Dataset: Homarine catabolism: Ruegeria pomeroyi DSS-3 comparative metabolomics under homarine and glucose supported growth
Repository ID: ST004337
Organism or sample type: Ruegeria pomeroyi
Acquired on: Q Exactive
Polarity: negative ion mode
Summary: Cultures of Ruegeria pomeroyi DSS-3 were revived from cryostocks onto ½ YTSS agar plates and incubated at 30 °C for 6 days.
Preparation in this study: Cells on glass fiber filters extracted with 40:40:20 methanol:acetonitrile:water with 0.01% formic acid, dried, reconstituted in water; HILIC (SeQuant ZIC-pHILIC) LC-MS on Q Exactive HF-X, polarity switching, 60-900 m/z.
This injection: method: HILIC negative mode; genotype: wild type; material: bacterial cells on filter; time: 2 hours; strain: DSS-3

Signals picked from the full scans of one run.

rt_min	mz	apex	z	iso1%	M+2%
0.09	100.0392	3.4e5	-	-	-
0.09	87.0075	3.1e5	-	-	-
0.09	87.0188	3.0e5	-	-	-
0.09	126.0299	2.7e5	-	-	-
0.09	96.0555	2.6e5	-	-	-
0.09	99.0552	2.1e5	-	-	-
0.09	112.0029	2.1e5	-	-	-
0.09	129.0547	1.4e5	-	-	-
0.14	88.0392	2.8e5	-	-	-
0.15	112.9844	2.4e5	-	-	-
0.15	93.0334	2.4e5	-	-	-
0.15	88.0028	2.3e5	-	-	-
0.15	112.9981	2.1e5	-	-	-
0.15	95.0239	1.7e5	-	-	-
0.15	97.0395	1.6e5	-	-	-
0.15	85.0282	1.5e5	-	-	-
0.15	99.0552	1.4e5	-	-	-
0.15	111.0188	1.2e5	-	-	-
0.15	112.0505	1.1e5	-	-	-
0.15	100.0392	1.1e5	-	-	-
0.15	115.0389	9.6e4	-	-	-
0.15	124.0870	7.2e4	-	-	-
0.15	114.9351	5.7e4	-	-	-
0.15	143.0704	4.4e4	-	-	-
0.17	101.0596	1.1e5	-	-	-
0.17	113.0345	1.1e5	-	-	-
0.17	146.9650	9.8e4	-	-	-
0.17	128.0091	5.8e4	-	-	-
0.17	161.0458	4.0e4	-	-	-
0.19	92.0242	3.4e5	-	-	-
0.19	110.0348	2.6e5	-	-	-
0.19	117.0181	2.1e5	-	-	-
0.19	124.0505	2.0e5	-	-	-
0.19	111.0552	1.7e5	-	-	-
0.19	96.0079	1.5e5	-	-	-
0.19	227.2013	1.1e5	-	-	-
0.19	241.2170	6.2e4	-	-	-
0.19	139.0504	6.0e4	-	-	-
0.19	164.0456	5.5e4	-	-	-
0.19	474.2861	4.6e4	-	-	-
0.19	157.0863	3.4e4	-	-	-
0.21	112.0141	9.9e4	-	-	-
0.21	188.9388	4.6e4	-	-	-
0.22	160.0620	4.2e4	-	-	-
0.22	161.0824	3.8e4	-	-	-
0.22	191.0932	3.3e4	-	-	-
0.24	100.9844	1.0e5	-	-	-
0.24	162.9592	3.5e4	-	-	-
0.27	258.9211	4.0e4	-	-	-
0.27	227.0250	3.8e4	-	-	-
0.29	195.9054	6.3e4	-	-	-
0.30	164.0345	3.7e4	-	-	-
0.34	250.1448	5.4e4	-	-	-
0.35	99.0188	1.7e5	-	-	-
0.35	76.9868	8.8e4	-	-	-
0.35	79.0290	3.5e4	-	-	-
0.39	96.9762	1.3e5	-	-	-
0.39	204.9126	3.6e4	-	-	-
0.42	139.9746	3.4e4	-	-	-
0.44	337.3306	3.4e4	-	-	-
0.46	173.0459	4.5e4	-	-	-
0.46	78.9657	4.1e4	-	-	-
0.47	184.0622	3.3e4	-	-	-
0.49	189.0775	6.3e4	-	-	-
0.49	187.0617	4.9e4	-	-	-
0.49	107.0370	4.1e4	-	-	-
0.49	165.0774	3.6e4	-	-	-
0.52	131.0353	1.6e5	-	-	-
0.52	160.0508	4.3e4	-	-	-
0.52	153.0298	3.4e4	-	-	-
0.54	117.0910	6.9e4	-	-	-
0.54	61.0264	4.5e4	-	-	-
0.56	88.0028	1.5e5	-	-	-
0.57	110.0429	3.6e4	-	-	-
0.59	78.9177	4.2e4	-	-	-
0.59	148.1123	3.5e4	-	-	-
0.61	198.0779	6.8e4	-	-	-
0.61	146.0351	6.0e4	-	-	-
0.61	202.0728	4.5e4	-	-	-
0.61	132.0192	4.1e4	-	-	-
0.61	269.2487	3.4e4	-	-	-
0.63	162.0777	6.5e4	-	-	-
0.63	216.0886	3.4e4	-	-	-
0.64	129.0295	3.5e4	-	-	-
0.66	194.9393	3.9e4	-	-	-
0.67	257.2394	3.7e4	-	-	-
0.71	61.0043	3.7e4	-	-	-
0.73	61.0166	1.7e5	-	-	-
0.73	61.0137	4.5e4	-	-	-
0.73	122.9664	4.3e4	-	-	-
0.73	206.0464	4.1e4	-	-	-
0.73	188.9388	3.9e4	-	-	-
0.74	61.0174	1.0e5	-	-	-
0.76	206.1624	4.0e4	-	-	-
0.78	236.1246	3.6e4	-	-	-
0.79	118.9258	3.8e4	-	-	-
0.81	116.0243	5.9e4	-	-	-
0.81	115.0502	4.5e4	-	-	-
0.81	162.9592	3.7e4	-	-	-
0.84	61.9981	8.3e4	-	-	-
0.84	98.0348	3.8e4	-	-	-
0.84	61.0038	3.7e4	-	-	-
0.86	72.9919	4.4e4	-	-	-
0.86	129.0295	4.4e4	-	-	-
0.86	173.0459	3.9e4	-	-	-
0.88	89.0133	4.7e4	-	-	-
0.89	171.1018	3.6e4	-	-	-
0.91	188.9387	3.6e4	-	-	-
0.92	337.3310	4.6e4	-	-	-
0.92	173.9567	4.0e4	-	-	-
0.92	339.1998	3.7e4	-	-	-
0.94	238.1276	6.4e4	-	-	-
0.94	135.0553	4.5e4	-	-	-
0.94	134.8936	3.9e4	-	-	-
0.94	133.0397	3.4e4	-	-	-
0.96	199.1698	1.1e5	-	-	-
0.97	213.0736	2.2e5	-	-	-
0.97	61.0360	1.1e5	-	-	-
0.99	119.0604	5.7e4	-	-	-
0.99	185.0823	3.9e4	-	-	-
1.00	61.0167	1.6e5	-	-	-
1.00	235.9533	4.7e4	-	-	-
1.00	283.6297	3.7e4	-	-	-
1.00	165.0192	3.4e4	-	-	-
1.02	88.0028	1.4e5	-	-	-
1.02	157.0113	4.9e4	-	-	-
1.02	285.2708	4.6e4	-	-	-
1.04	82.0286	3.4e5	-	-	-
1.04	73.0283	2.1e5	-	-	-
1.04	134.0350	2.1e5	-	-	-
1.04	66.0085	1.6e5	-	-	-
1.04	159.0668	1.5e5	-	-	-
1.04	100.9844	9.5e4	-	-	-
1.04	152.0457	5.7e4	-	-	-
1.04	164.0456	5.4e4	-	-	-
1.04	202.0729	4.1e4	-	-	-
1.04	94.0286	3.8e4	-	-	-
1.04	110.0236	3.5e4	-	-	-
1.05	92.0242	2.9e5	-	-	-
1.05	65.9973	2.1e5	-	-	-
1.05	136.0506	2.0e5	-	-	-
1.05	130.0400	1.7e5	-	-	-
1.05	76.9868	1.6e5	-	-	-
1.05	95.0239	1.6e5	-	-	-
1.05	214.0809	1.5e5	-	-	-
1.05	131.0353	1.4e5	-	-	-
1.05	111.0552	1.4e5	-	-	-
1.05	138.0663	1.3e5	-	-	-
1.05	122.0348	1.2e5	-	-	-
1.05	177.0774	8.0e4	-	-	-
1.05	134.0714	7.1e4	-	-	-
1.05	162.0777	5.4e4	-	-	-
1.05	123.0189	4.6e4	-	-	-
1.05	61.0042	4.2e4	-	-	-
1.07	214.0799	1.4e5	-	-	-
1.10	336.3273	1.2e5	-	-	-
1.10	100.0028	3.4e4	-	-	-
1.12	61.0007	2.6e5	-	-	-
1.12	76.0109	5.3e4	-	-	-
1.12	228.0695	4.5e4	-	-	-
1.12	474.2859	4.4e4	-	-	-
1.12	61.0090	3.8e4	-	-	-
1.13	210.0590	1.5e5	-	-	-
1.13	98.0235	1.4e5	-	-	-
1.13	121.0396	9.8e4	-	-	-
1.13	226.9617	4.8e4	-	-	-
1.13	161.0459	4.7e4	-	-	-
1.13	82.9597	3.9e4	-	-	-
1.15	157.0510	1.0e5	-	-	-
1.15	206.1625	4.8e4	-	-	-
1.15	187.0619	4.2e4	-	-	-
1.15	129.0546	4.1e4	-	-	-
1.15	173.9567	4.0e4	-	-	-
1.15	96.9685	3.4e4	-	-	-
1.18	194.9393	4.9e4	-	-	-
1.18	61.0265	4.4e4	-	-	-
1.20	171.1019	3.7e4	-	-	-
1.21	61.0360	1.1e5	-	-	-
1.21	297.1529	5.9e4	-	-	-
1.21	415.0573	4.6e4	-	-	-
1.23	683.2765	6.6e4	-	-	-
1.23	859.3808	5.9e4	-	-	-
1.24	145.0510	2.8e5	-	-	-
1.24	107.0432	2.2e5	-	-	-
1.24	171.0668	1.5e5	-	-	-
1.24	66.0085	1.5e5	-	-	-
1.24	265.1480	1.3e5	-	-	-
1.24	69.0082	8.4e4	-	-	-
1.24	172.0621	7.2e4	-	-	-
1.24	67.0289	7.1e4	-	-	-
1.24	116.0243	6.4e4	-	-	-
1.24	309.1730	5.0e4	-	-	-
1.24	115.0502	4.5e4	-	-	-
1.24	150.0300	4.1e4	-	-	-
1.24	138.0300	3.7e4	-	-	-
1.24	110.0429	3.5e4	-	-	-
1.26	611.2555	2.2e5	1	45	-
1.26	401.0273	9.8e4	-	-	-
1.26	325.1843	8.9e4	-	-	-
1.26	239.0593	4.7e4	-	-	-
